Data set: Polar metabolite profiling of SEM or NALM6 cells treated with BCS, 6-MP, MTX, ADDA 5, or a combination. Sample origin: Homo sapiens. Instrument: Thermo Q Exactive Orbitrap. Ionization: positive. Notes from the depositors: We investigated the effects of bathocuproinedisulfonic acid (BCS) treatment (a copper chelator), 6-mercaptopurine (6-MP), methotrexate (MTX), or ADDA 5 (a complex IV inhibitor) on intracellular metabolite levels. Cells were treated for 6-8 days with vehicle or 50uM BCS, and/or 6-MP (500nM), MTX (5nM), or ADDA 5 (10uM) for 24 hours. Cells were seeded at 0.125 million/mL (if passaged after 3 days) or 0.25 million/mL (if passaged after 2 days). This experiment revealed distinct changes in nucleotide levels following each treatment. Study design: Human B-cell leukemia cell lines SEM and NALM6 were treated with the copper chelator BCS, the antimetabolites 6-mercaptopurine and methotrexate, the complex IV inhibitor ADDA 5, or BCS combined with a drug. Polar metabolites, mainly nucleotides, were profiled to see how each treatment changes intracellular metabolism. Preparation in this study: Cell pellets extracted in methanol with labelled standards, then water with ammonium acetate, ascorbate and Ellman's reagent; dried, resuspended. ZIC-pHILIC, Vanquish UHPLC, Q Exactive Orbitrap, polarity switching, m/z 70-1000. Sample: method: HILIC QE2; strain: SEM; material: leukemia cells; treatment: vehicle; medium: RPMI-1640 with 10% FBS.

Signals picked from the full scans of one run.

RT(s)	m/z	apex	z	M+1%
380	239.149	1.2e5	-	-
380	167.045	1.2e5	-	-
380	286.103	1.2e5	-	-
381	139.098	7.5e5	-	-
381	158.068	7.3e5	-	-
381	98.068	2.2e5	-	-
381	131.034	1.9e5	-	-
381	200.184	1.4e5	-	-
381	433.330	1.2e5	-	-
381	246.097	1.2e5	-	-
383	72.044	5.4e5	-	-
383	420.318	1.2e5	-	-
383	103.052	1.2e5	-	-
384	74.060	1.1e6	-	-
384	103.058	8.7e5	-	-
384	102.058	1.3e5	-	-
384	102.091	1.2e5	-	-
384	134.118	1.1e5	-	-
384	146.081	9.6e4	-	-
384	155.045	9.4e4	-	-
386	155.129	2.6e5	-	-
386	169.145	2.0e5	-	-
386	108.044	9.1e4	-	-
387	296.131	4.2e5	-	-
387	438.123	4.1e5	-	-
387	721.505	1.8e5	-	-
387	399.250	1.7e5	-	-
387	97.040	1.2e5	-	-
387	290.086	1.1e5	-	-
387	167.034	9.4e4	-	-
389	232.081	1.1e6	1	11
389	319.065	8.5e5	-	-
389	262.092	5.8e5	-	-
389	317.097	3.7e5	-	-
389	460.042	3.0e5	-	-
389	385.069	2.2e5	-	-
389	187.071	2.0e5	-	-
389	130.159	1.6e5	-	-
389	341.047	1.6e5	-	-
389	837.915	1.6e5	-	-
389	380.167	1.4e5	-	-
389	345.086	1.4e5	-	-
390	171.113	7.3e5	-	-
390	214.071	7.2e5	-	-
390	123.055	6.9e5	-	-
390	223.100	2.3e5	-	-
390	445.108	1.6e5	-	-
390	561.073	1.6e5	-	-
390	229.119	1.2e5	-	-
390	335.106	9.5e4	-	-
391	189.087	4.8e5	-	-
391	133.079	1.9e5	-	-
393	99.068	3.4e5	-	-
393	124.097	2.9e5	-	-
393	256.046	1.4e5	-	-
393	136.051	1.3e5	-	-
393	349.123	1.1e5	-	-
393	80.049	1.0e5	-	-
394	111.066	5.9e5	-	-
394	76.039	5.6e5	-	-
394	212.055	3.6e5	-	-
394	124.094	2.4e5	-	-
394	162.090	1.1e5	-	-
394	101.107	1.0e5	-	-
396	178.050	9.5e4	-	-
397	163.112	1.1e5	-	-
399	154.990	2.1e5	-	-
399	177.087	1.3e5	-	-
399	288.082	1.2e5	-	-
400	152.057	7.6e5	-	-
400	380.090	6.0e5	1	19
400	197.056	2.2e5	-	-
400	248.076	1.9e5	-	-
400	102.128	1.6e5	-	-
400	236.114	1.4e5	-	-
400	128.143	1.3e5	-	-
400	194.045	1.1e5	-	-
400	274.092	1.0e5	-	-
400	242.066	1.0e5	-	-
402	178.123	3.2e5	-	-
402	146.980	1.1e5	-	-
403	218.066	2.2e5	-	-
403	196.156	1.3e5	-	-
403	238.130	1.1e5	-	-
405	305.097	1.2e5	-	-
405	290.087	9.4e4	-	-
406	156.077	6.8e5	-	-
406	100.112	6.2e5	-	-
406	170.092	5.0e5	-	-
406	146.045	4.6e5	-	-
406	836.913	4.2e5	-	-
406	184.108	3.9e5	-	-
406	256.056	3.8e5	-	-
406	102.066	3.8e5	-	-
406	161.092	3.6e5	-	-
406	145.097	3.5e5	-	-
406	209.103	3.1e5	-	-
406	129.102	3.0e5	-	-
406	440.942	2.8e5	-	-
406	165.087	2.5e5	-	-
406	191.066	2.3e5	-	-
406	207.124	2.3e5	-	-
406	128.034	1.8e5	-	-
406	187.098	1.8e5	-	-
406	196.108	1.7e5	-	-
406	211.119	1.7e5	-	-
406	250.129	1.7e5	-	-
406	135.081	1.6e5	-	-
406	171.088	1.5e5	-	-
406	201.098	1.5e5	-	-
406	200.103	1.4e5	-	-
406	210.098	1.4e5	-	-
406	804.941	1.4e5	-	-
406	98.060	1.4e5	-	-
406	225.098	1.3e5	-	-
406	222.135	1.3e5	-	-
406	306.081	1.3e5	-	-
406	263.087	1.3e5	-	-
406	180.088	1.2e5	-	-
406	181.072	1.2e5	-	-
406	221.103	1.2e5	-	-
406	274.067	1.2e5	-	-
406	234.135	1.1e5	-	-
406	216.124	1.1e5	-	-
406	247.130	1.0e5	-	-
406	295.049	9.4e4	-	-
408	168.113	2.4e5	-	-
408	410.101	2.4e5	-	-
408	216.061	1.7e5	-	-
408	278.086	1.7e5	-	-
408	202.119	1.4e5	-	-
408	132.066	1.4e5	-	-
408	188.055	1.3e5	-	-
408	156.113	1.3e5	-	-
408	186.087	1.3e5	-	-
408	232.043	1.3e5	-	-
408	130.086	1.2e5	-	-
408	173.056	1.2e5	-	-
408	363.046	1.2e5	-	-
408	264.108	1.1e5	-	-
408	182.104	1.0e5	-	-
408	184.072	9.7e4	-	-
408	146.092	9.7e4	-	-
408	166.061	9.1e4	-	-
408	206.066	9.1e4	-	-
409	203.139	3.2e5	-	-
409	327.007	1.0e5	-	-
409	194.118	1.0e5	-	-
409	277.199	9.8e4	-	-
411	124.083	7.2e5	-	-
411	197.001	6.0e5	-	-
411	155.974	1.5e5	-	-
411	86.073	1.5e5	-	-
412	100.063	9.0e5	-	-
412	134.081	1.7e5	-	-
412	98.067	1.4e5	-	-
412	124.100	1.1e5	-	-
414	121.064	2.2e5	-	-
414	260.076	1.8e5	-	-
414	182.045	1.2e5	-	-
414	85.073	1.1e5	-	-
414	239.114	9.7e4	-	-
415	111.066	7.5e5	-	-
415	107.060	3.5e5	-	-
415	75.055	3.4e5	-	-
415	300.069	2.1e5	-	-
415	168.096	1.1e5	-	-
415	198.185	9.3e4	-	-
418	76.039	8.4e5	-	-
418	99.068	3.3e5	-	-
418	234.077	1.8e5	-	-
418	132.095	1.7e5	-	-
418	408.970	1.3e5	-	-
418	167.048	1.1e5	-	-
420	101.035	9.0e5	-	-
420	206.077	1.3e5	-	-
421	397.144	1.6e5	-	-
421	140.002	1.0e5	-	-
423	158.154	1.1e6	1	12
423	122.084	1.0e6	-	-
423	77.091	8.4e5	-	-
423	103.039	3.8e5	-	-
423	72.081	3.8e5	-	-
423	244.079	2.3e5	-	-
424	165.051	6.7e5	-	-
426	84.044	8.0e5	-	-
426	117.074	6.1e5	-	-
426	85.028	1.4e5	-	-
427	181.028	2.2e5	-	-
429	721.505	2.4e5	-	-
429	205.191	1.9e5	-	-
429	173.201	1.4e5	-	-
429	377.166	1.2e5	-	-
429	399.250	1.1e5	-	-
430	287.087	1.1e6	1	12
430	230.186	9.9e5	1	11
430	70.065	7.0e5	-	-
430	160.133	3.4e5	-	-
430	242.113	2.5e5	-	-
430	295.053	2.4e5	-	-
430	319.113	1.3e5	-	-
430	205.119	1.3e5	-	-
430	267.097	1.1e5	-	-
432	358.124	3.7e5	-	-
432	297.069	2.4e5	-	-
432	286.103	1.6e5	-	-
432	228.098	9.5e4	-	-
432	297.108	9.4e4	-	-
433	116.066	2.9e5	-	-
433	116.074	2.1e5	-	-
433	116.064	1.3e5	-	-
436	273.071	6.2e5	-	-
436	245.076	5.6e5	-	-
436	271.092	5.2e5	-	-
436	289.102	3.7e5	-	-
436	116.067	3.5e5	-	-
436	367.004	3.1e5	-	-
436	199.071	2.9e5	-	-
436	241.154	2.8e5	-	-
436	371.053	2.0e5	-	-
436	415.080	1.8e5	-	-
436	261.144	1.7e5	-	-
436	214.032	1.3e5	-	-
436	187.108	1.1e5	-	-
436	343.113	1.1e5	-	-
438	119.082	1.2e6	-	-
438	75.076	9.3e5	-	-
438	127.050	9.1e5	-	-
438	303.082	9.0e5	1	17
438	192.050	7.6e5	-	-
438	124.082	7.5e5	-	-
438	306.081	7.4e5	-	-
438	276.071	7.3e5	-	-
438	387.103	5.7e5	1	20
438	452.075	4.6e5	-	-
438	121.081	4.4e5	-	-
438	433.108	4.4e5	-	-
438	146.081	4.1e5	-	-
438	97.063	4.0e5	-	-
438	167.129	3.5e5	-	-
438	121.040	3.4e5	-	-
438	109.040	3.3e5	-	-
438	227.066	3.0e5	-	-
438	454.054	2.6e5	-	-
438	243.097	2.5e5	-	-
438	415.097	2.5e5	-	-
438	344.108	2.0e5	-	-
438	361.123	1.9e5	-	-
438	121.063	1.8e5	-	-
438	328.063	1.7e5	-	-
438	211.053	1.6e5	-	-
438	318.081	1.5e5	-	-
438	135.080	1.5e5	-	-
438	201.051	1.4e5	-	-
438	125.035	1.3e5	-	-
438	482.086	1.3e5	-	-
438	241.082	1.3e5	-	-
438	177.066	9.7e4	-	-
438	455.090	9.6e4	-	-
438	101.107	9.5e4	-	-
439	155.045	2.9e5	-	-
439	89.060	1.4e5	-	-
439	186.040	1.3e5	-	-
440	538.004	4.9e5	-	-
440	272.076	3.1e5	-	-
440	258.061	2.6e5	-	-
440	124.063	2.3e5	-	-
440	289.055	1.7e5	-	-
440	417.113	1.1e5	-	-
440	166.050	1.1e5	-	-
440	181.061	1.1e5	-	-
440	341.097	9.7e4	-	-
442	149.071	3.1e5	-	-
442	261.108	2.8e5	-	-
442	228.050	2.2e5	-	-
442	137.035	1.6e5	-	-
442	399.103	1.4e5	-	-
442	242.066	1.4e5	-	-
442	168.085	1.2e5	-	-
443	101.035	1.1e6	-	-
443	76.039	9.2e5	-	-
443	124.083	8.3e5	-	-
443	109.076	4.2e5	-	-
443	144.077	3.0e5	-	-
443	126.093	2.6e5	-	-
443	126.087	1.2e5	-	-
445	153.077	1.1e6	-	-
445	99.055	1.1e6	-	-
445	86.079	9.0e5	-	-
445	166.109	8.3e5	-	-
445	196.119	7.5e5	-	-
445	123.079	7.2e5	-	-
445	139.098	6.9e5	-	-
445	112.051	5.7e5	-	-
445	115.050	5.7e5	-	-
445	184.060	5.5e5	-	-
445	115.087	4.5e5	-	-
445	319.065	3.7e5	-	-
445	384.153	3.6e5	-	-
445	107.060	3.4e5	-	-
445	344.058	3.3e5	-	-
445	96.068	3.1e5	-	-
445	195.135	1.8e5	-	-
445	390.120	1.7e5	-	-
445	786.162	1.5e5	-	-
445	135.080	1.4e5	-	-
445	80.049	1.4e5	-	-
445	179.129	1.2e5	-	-
445	71.060	1.1e5	-	-
445	308.097	1.0e5	-	-
445	224.103	9.3e4	-	-
446	130.067	9.0e5	-	-
446	243.135	1.0e5	-	-
446	383.053	1.0e5	-	-
448	155.034	2.0e5	-	-
448	255.043	1.2e5	-	-
449	127.076	1.2e6	-	-
449	123.044	1.1e6	-	-
449	322.076	1.0e6	1	14
449	212.103	8.2e5	-	-
449	119.049	6.8e5	-	-
449	227.055	6.7e5	-	-
449	169.061	5.5e5	-	-
449	197.045	5.3e5	-	-
449	304.066	5.1e5	-	-
449	382.134	5.0e5	-	-
449	209.044	4.0e5	-	-
449	221.113	3.2e5	-	-
449	144.096	2.7e5	-	-
449	379.107	2.3e5	-	-
449	183.029	2.3e5	-	-
449	98.075	2.2e5	-	-
449	98.068	1.6e5	-	-
449	167.034	1.4e5	-	-
451	219.097	1.1e6	1	6
451	292.102	1.1e6	-	-
451	85.040	1.1e6	-	-
451	100.063	1.0e6	-	-
451	454.176	9.8e5	-	-
451	156.074	9.7e5	-	-
451	187.071	9.4e5	-	-
451	111.066	9.1e5	-	-
451	192.087	8.0e5	-	-
451	206.102	7.8e5	-	-
451	444.149	6.4e5	-	-
451	147.044	5.3e5	-	-
451	98.048	3.5e5	-	-
451	173.082	2.7e5	-	-
451	113.023	2.6e5	-	-
451	377.088	1.8e5	-	-
451	173.045	1.8e5	-	-
451	279.070	1.7e5	-	-
451	409.117	1.7e5	-	-
451	450.170	1.3e5	-	-
451	149.044	1.2e5	-	-
451	229.154	1.2e5	-	-
451	178.098	1.0e5	-	-
451	196.108	9.5e4	-	-
451	222.135	9.5e4	-	-
452	97.076	1.0e6	-	-
452	117.066	4.9e5	-	-
452	130.098	4.1e5	-	-
452	129.065	2.9e5	-	-
452	124.079	1.8e5	-	-
452	113.035	1.7e5	-	-
452	133.061	1.5e5	-	-
454	99.068	2.9e5	-	-
455	188.101	5.6e5	-	-
455	183.084	3.5e5	-	-
455	321.129	1.7e5	-	-
455	308.133	1.4e5	-	-
455	202.119	9.2e4	-	-
457	127.076	9.9e5	-	-
457	153.066	9.5e5	-	-
457	123.044	8.6e5	-	-
457	201.051	3.4e5	-	-
457	318.118	1.7e5	-	-
457	293.106	1.6e5	-	-
460	150.076	2.3e5	-	-
460	85.028	9.1e4	-	-
461	201.098	9.5e4	-	-
464	88.022	1.4e5	-	-
464	102.091	1.1e5	-	-
466	289.055	4.9e5	-	-
466	430.091	4.0e5	1	23
466	126.055	3.2e5	-	-
466	261.060	3.2e5	-	-
466	274.092	1.5e5	-	-
466	333.129	1.3e5	-	-
466	160.133	1.2e5	-	-
466	243.050	1.1e5	-	-
467	318.079	8.1e5	-	-
467	111.067	8.1e5	-	-
467	307.065	7.4e5	-	-
467	99.092	6.4e5	-	-
467	115.050	6.0e5	-	-
467	107.060	3.4e5	-	-
467	102.074	3.2e5	-	-
467	86.072	1.4e5	-	-
467	460.203	1.2e5	-	-
